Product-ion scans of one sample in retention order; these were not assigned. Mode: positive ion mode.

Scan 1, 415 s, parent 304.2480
#Ion m/z  int
53.0024  7
55.0544  11
67.0544  1
69.0700  77
71.0492  1
83.0851  2
84.0444  2
85.0278  3
111.1164  100
130.0502  2
130.0657  1
199.1681  13

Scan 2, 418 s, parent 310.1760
#Ion m/z  int
56.0499  4
65.0386  3
79.0544  2
83.0601  6
84.0445  74
85.0286  14
91.0544  44
101.0713  3
102.0547  2
129.0653  14
130.0501  100
136.0754  13
147.0767  12
219.1150  2
247.1065  4
248.0899  8
265.1200  14

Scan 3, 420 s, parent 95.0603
#Ion m/z  int
53.9978  100
54.0343  85
55.0419  2
67.0294  3
68.0496  3
95.0600  21

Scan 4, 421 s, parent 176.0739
#Ion m/z  int
53.0389  7
56.0498  66
58.0655  2
62.9293  2
75.0265  24
79.0544  2
81.0336  53
102.0547  100
105.0334  2
121.9667  3
126.8714  1
130.0685  11
176.0737  20

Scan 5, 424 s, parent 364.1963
#Ion m/z  int
53.0026  4
53.0389  9
55.0548  8
57.0341  4
65.0387  5
67.0544  13
69.0699  6
71.0128  4
73.0282  5
79.0544  11
81.0703  12
85.0286  17
91.0542  31
93.0699  70
95.0125  17
95.0855  30
100.0752  8
105.0700  9
107.0855  100
109.1012  5
113.0234  6
131.0348  4
135.1166  99
141.0177  23
153.1275  75
159.0300  7
265.1449  5
293.1365  6

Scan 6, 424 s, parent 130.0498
#Ion m/z  int
56.0498  15
84.0444  100
112.0758  4
128.0218  2
130.0502  12

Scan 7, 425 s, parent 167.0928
#Ion m/z  int
54.0343  13
81.0447  100
85.0650  2
86.0596  3
87.0264  2
121.0760  2
122.0715  33
139.0983  35
140.0822  3
149.1075  2
150.0549  2
167.0927  66

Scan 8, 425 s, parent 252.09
#Ion m/z  int
53.0389  2
63.0231  5
78.0462  6
89.0388  57
91.0541  3
103.0545  1
105.0334  2
106.0412  3
117.0329  41
124.0513  1
134.0359  8
135.0438  4
145.0277  39
149.0592  13
158.0606  1
177.0554  100
186.0543  3

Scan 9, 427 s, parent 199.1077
#Ion m/z  int
55.0179  2
56.0494  2
61.0286  7
66.0342  14
69.0699  4
72.0810  2
80.0491  6
96.0443  2
100.0754  5
107.0604  5
108.0678  19
109.0765  33
111.0553  6
111.1164  2
118.0653  2
120.0677  4
121.0762  56
122.0831  4
125.0708  17
133.0759  29
134.0831  2
135.0917  45
137.0716  9
145.0758  8
151.0871  6
163.0873  48
181.0966  39
199.1073  100

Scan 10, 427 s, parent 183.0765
#Ion m/z  int
53.0389  1
54.0342  4
68.0498  5
80.0491  1
95.0602  13
96.0443  9
96.0685  7
98.9839  1
100.0760  5
107.0605  17
108.0687  1
109.0764  1
122.0476  8
123.0549  100
123.0910  2
124.0631  2
124.0750  7
126.0420  1
137.0703  5
139.0859  3
140.0571  5
165.1027  6
168.0535  3
183.0774  90

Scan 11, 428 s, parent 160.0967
#Ion m/z  int
53.0023  1
55.0546  5
56.0498  8
57.0336  2
59.0493  2
68.0496  2
69.0335  18
70.0650  23
72.0804  4
82.0645  1
86.0596  20
96.0808  5
98.0601  60
98.0960  23
100.0754  100
112.0757  2
114.0910  2
124.0761  8
142.0863  63
160.0966  32

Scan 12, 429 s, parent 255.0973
#Ion m/z  int
53.0389  12
56.0498  9
67.0544  1
81.0336  50
83.0491  2
83.0599  4
84.0444  100
84.0809  10
96.0442  1
101.0713  1
102.0547  1
109.0287  41
126.0552  14
129.0654  4
130.0500  91
132.0809  1
147.0767  3
150.0910  7
167.1171  2
209.0929  1
210.0771  1
213.1243  5
238.0714  3

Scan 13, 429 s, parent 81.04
#Ion m/z  int
53.0389  6
53.9977  34
54.0343  100
55.9989  2

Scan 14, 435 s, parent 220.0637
#Ion m/z  int
55.0543  2
56.0499  54
81.0571  5
84.0445  66
88.0393  100
112.0397  5
114.0368  1
125.0957  2
130.0501  99
160.0430  1
178.0518  5
187.8830  4
191.9035  1
196.8824  1
203.1105  5

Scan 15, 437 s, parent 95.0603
#Ion m/z  int
53.9978  100
54.0343  73
68.0498  16
95.0601  63

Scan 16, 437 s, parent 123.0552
#Ion m/z  int
54.0342  14
55.0179  6
66.0192  2
68.0497  3
76.9654  3
80.0491  12
95.0601  31
96.0443  7
123.0549  100

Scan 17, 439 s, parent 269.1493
#Ion m/z  int
53.0389  1
58.0657  6
67.0544  1
72.0446  7
79.0544  1
81.0336  1
84.0444  1
84.0809  4
100.0755  100
100.9885  1
122.0715  1
130.0502  1
134.0595  2
152.0712  1
153.0542  1
164.1074  2
169.1331  45
209.1159  2
252.1234  1
269.1495  36

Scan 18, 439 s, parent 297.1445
#Ion m/z  int
71.0969  2
78.0462  2
89.0388  29
100.0754  3
110.0717  2
117.0330  25
134.0359  3
145.0278  39
149.0609  8
177.0554  100
231.0568  2
297.1473  13

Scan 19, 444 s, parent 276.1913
#Ion m/z  int
53.0078  1
56.0498  1
84.0810  100
85.0286  10
126.0916  71
130.0868  1
143.1186  2
185.1292  2
189.1227  6
213.1241  14
226.8868  1
231.1337  16
238.2459  1

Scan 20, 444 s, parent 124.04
#Ion m/z  int
83.0600  6
95.0126  100
96.0442  18
124.0395  3

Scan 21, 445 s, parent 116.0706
#Ion m/z  int
55.0181  56
55.0543  13
57.0337  12
70.0651  44
71.0494  23
98.0603  53
99.0438  3
116.0711  100

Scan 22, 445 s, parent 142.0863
#Ion m/z  int
55.0547  2
56.0498  4
68.0498  74
69.0700  1
70.0655  1
80.0491  1
81.0336  3
81.0572  1
82.0653  2
86.0597  1
96.0810  65
100.0754  12
114.0553  4
127.0628  1
142.0866  100

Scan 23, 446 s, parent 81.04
#Ion m/z  int
53.0389  2
53.9978  32
54.0343  100
70.0232  2

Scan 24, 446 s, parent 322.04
#Ion m/z  int
68.8933  5
85.0107  6
85.0286  8
152.0321  24
160.0430  7
175.1626  7
182.0246  10
184.0043  14
200.0353  30
212.0344  45
224.0356  31
242.0468  82
279.0515  7
280.0268  11
322.0418  100

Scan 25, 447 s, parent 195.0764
#Ion m/z  int
65.0388  17
92.0497  32
110.0608  1
120.0440  100

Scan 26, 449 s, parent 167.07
#Ion m/z  int
53.0027  1
57.0338  8
57.0700  6
67.0545  16
81.0447  2
85.0651  100
94.0649  1
103.0754  2
107.0604  1
121.0760  6
124.0500  1
149.0624  8
167.0722  8

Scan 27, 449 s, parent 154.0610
#Ion m/z  int
52.0185  2
53.0389  1
65.0387  1
68.0131  56
68.0497  1
69.0450  9
70.0294  1
80.0491  4
83.0600  1
84.0803  1
93.0530  1
95.0241  63
95.0601  5
96.0443  3
108.0443  4
110.0597  5
110.0718  2
111.0631  3
112.0510  24
113.0237  2
126.0553  9
126.0917  1
127.0587  3
130.0966  1
136.0394  5
136.0497  33
136.0755  6
154.0613  100

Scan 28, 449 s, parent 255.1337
#Ion m/z  int
53.0389  5
55.0543  3
56.0498  9
67.0544  15
70.0655  6
80.0491  8
81.0336  19
84.0444  54
84.0810  97
85.0286  6
96.0443  8
109.0288  8
120.1177  4
121.0672  5
122.0972  5
126.0554  4
130.0502  24
138.0632  5
146.0603  5
150.0915  100
167.1173  7
174.0553  5
209.1275  7
213.1250  46
237.1233  5
255.1340  80

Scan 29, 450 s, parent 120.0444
#Ion m/z  int
65.0388  66
92.0497  100
110.0597  2
120.0440  73

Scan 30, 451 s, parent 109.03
#Ion m/z  int
62.9900  100
65.0059  69
109.0319  36

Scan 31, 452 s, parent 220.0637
#Ion m/z  int
56.0499  52
60.0443  2
81.0572  4
84.0445  70
88.0393  100
112.0399  6
114.0368  4
130.0501  94
132.0479  1
178.0542  4
180.8863  1

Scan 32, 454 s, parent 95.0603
#Ion m/z  int
53.9978  100
54.0343  76
67.0294  2
68.0498  16
95.0600  66

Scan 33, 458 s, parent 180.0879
#Ion m/z  int
53.0390  8
55.0292  5
56.9652  8
67.0289  4
69.0444  1
71.0606  5
82.0399  3
95.0495  1
96.0550  1
105.0335  35
107.0237  1
110.0346  18
116.0012  1
116.0711  1
122.0588  2
124.0502  10
128.0452  4
135.0291  1
137.0822  4
142.0609  4
151.0625  1
153.0398  8
162.0767  3
162.0904  1
165.0648  1
167.0558  4
168.0287  1
180.0883  100

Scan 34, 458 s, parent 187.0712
#Ion m/z  int
54.0342  3
56.0498  3
62.9289  4
68.0493  6
70.0649  2
81.0448  9
82.0646  1
83.0679  1
84.0444  7
95.0602  44
96.0685  47
97.0758  47
98.0602  2
121.9668  2
123.0550  35
125.0706  41
128.0700  1
129.0738  1
129.9955  9
141.0115  4
141.0656  100
142.0863  8
169.0602  50
187.0724  69

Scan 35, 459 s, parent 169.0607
#Ion m/z  int
54.0344  7
56.0498  2
68.0499  3
70.0650  2
81.0448  6
84.0445  5
95.0602  21
96.0441  4
96.0685  13
97.0758  24
123.0548  100
125.0706  25
169.0602  18

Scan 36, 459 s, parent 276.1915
#Ion m/z  int
56.0498  4
84.0810  100
85.0287  7
126.0917  73
129.1030  1
130.0868  2
143.1168  3
185.1289  4
189.1228  6
213.1225  14
231.1337  18

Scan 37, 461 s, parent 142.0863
#Ion m/z  int
55.0547  1
56.0499  7
68.0498  97
70.0649  1
82.0653  3
86.0596  4
96.0810  72
97.0884  1
100.0753  6
114.0553  6
142.0865  100

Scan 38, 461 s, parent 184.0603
#Ion m/z  int
51.0233  12
53.0027  2
53.0389  2
53.9627  1
55.9655  1
58.0521  1
68.0497  3
69.0337  15
79.0180  70
80.0491  2
81.0578  2
95.0592  1
96.0445  22
97.0286  36
114.0657  8
123.0664  2
124.0749  2
125.0229  100
131.8883  2
138.0909  4
166.0487  3
166.0873  6
184.0612  45

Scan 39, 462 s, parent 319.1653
#Ion m/z  int
53.0389  1
57.0337  1
60.0812  8
84.0810  1
85.0286  54
100.1125  1
103.0546  4
128.0493  1
130.0656  100
144.1013  1
162.0219  2
176.0697  15
260.0916  11
319.1661  39

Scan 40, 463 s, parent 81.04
#Ion m/z  int
53.9978  39
54.0343  100

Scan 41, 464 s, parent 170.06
#Ion m/z  int
54.0343  6
55.0377  5
56.0497  1
68.0496  2
69.0530  3
81.0446  3
82.0485  4
84.0442  4
85.0479  3
95.0126  3
95.0600  9
96.0639  16
96.0683  5
97.0475  3
97.0647  2
97.0711  12
97.0765  8
98.0792  23
123.0559  19
124.0591  100
125.0704  5
126.0743  28
142.0704  1

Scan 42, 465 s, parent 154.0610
#Ion m/z  int
52.0185  4
67.0419  1
68.0130  55
69.0450  8
70.0294  1
80.0498  1
87.0735  1
95.0241  61
96.0443  1
108.0443  2
110.0598  4
110.0718  3
112.0509  41
121.9004  1
126.0555  6
136.0513  38
154.0614  100

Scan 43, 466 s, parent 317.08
#Ion m/z  int
56.0500  9
68.0498  9
74.0057  10
74.0233  6
74.9902  3
84.0446  14
85.0286  3
88.0393  1
104.9743  1
116.0165  21
120.0114  8
120.9950  11
130.0501  18
141.0545  1
146.0604  2
162.0217  100
258.0745  2

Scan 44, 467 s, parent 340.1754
#Ion m/z  int
60.0811  7
66.0462  3
84.0810  3
85.0286  36
94.0415  17
122.0358  24
137.0594  100
144.1013  3
145.0490  4
179.0703  13
281.1013  7
340.1764  42

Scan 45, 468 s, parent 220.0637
#Ion m/z  int
56.0499  47
57.0701  2
60.0443  2
62.9293  7
67.0544  2
70.0288  6
72.0445  2
81.0572  3
84.0445  60
85.0651  5
88.0394  100
90.0549  29
98.0233  2
103.0754  2
112.0398  5
114.0368  2
116.0343  5
124.0763  5
130.0501  95
168.9019  1
178.0519  2
184.0967  8
187.8832  11
196.8825  6
200.8509  1
202.1063  11
210.8999  2
220.0627  2

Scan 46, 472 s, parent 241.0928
#Ion m/z  int
53.0026  2
55.0295  6
57.0336  8
63.9942  1
66.9743  1
67.0181  22
82.0399  2
97.0285  3
110.0344  25
110.0717  2
125.1077  8
126.0916  2
127.0609  11
128.0451  100
129.0668  1
136.0499  3
171.1135  6

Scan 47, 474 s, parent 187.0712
#Ion m/z  int
54.0338  2
56.0498  4
68.0497  6
70.0649  2
81.0449  8
83.0600  1
83.0679  3
84.0446  7
86.0599  9
95.0602  41
96.0443  1
96.0685  44
97.0758  39
98.0601  2
121.9655  1
123.0550  33
125.0707  43
128.0713  4
129.0734  7
139.0315  1
141.0657  100
142.0866  1
169.0603  55
187.0723  69

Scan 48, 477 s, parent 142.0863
#Ion m/z  int
55.0543  1
56.0499  11
68.0498  78
70.0649  1
81.0572  1
82.0653  5
86.0604  2
96.0810  61
97.0893  2
100.0755  63
114.0553  2
132.8692  1
142.0866  100

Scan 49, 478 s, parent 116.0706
#Ion m/z  int
53.0389  1
54.0342  2
55.0184  27
55.0544  21
69.0335  8
70.0651  33
72.0445  20
72.0810  2
81.0336  2
98.0602  100
98.0962  10
99.1045  9
116.0711  88

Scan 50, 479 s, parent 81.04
#Ion m/z  int
53.0393  3
53.9978  36
54.0343  100
61.9245  2

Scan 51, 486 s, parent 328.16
#Ion m/z  int
55.0295  2
82.0399  3
85.0286  3
94.0398  4
110.0347  15
110.0595  2
128.0452  1
134.0596  1
151.0607  100
152.0712  11

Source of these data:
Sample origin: Homo sapiens
Mass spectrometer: Q Exactive
Preparation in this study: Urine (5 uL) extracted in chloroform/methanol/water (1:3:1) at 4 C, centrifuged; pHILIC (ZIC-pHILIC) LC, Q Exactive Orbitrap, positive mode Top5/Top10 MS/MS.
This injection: method: pHILIC, Q Exactive, positive mode MS/MS; smoking: NonSmoker; extract: chloroform/methanol/water (1:3:1); material: urine; clinical group: resistant hypertension patients
Title: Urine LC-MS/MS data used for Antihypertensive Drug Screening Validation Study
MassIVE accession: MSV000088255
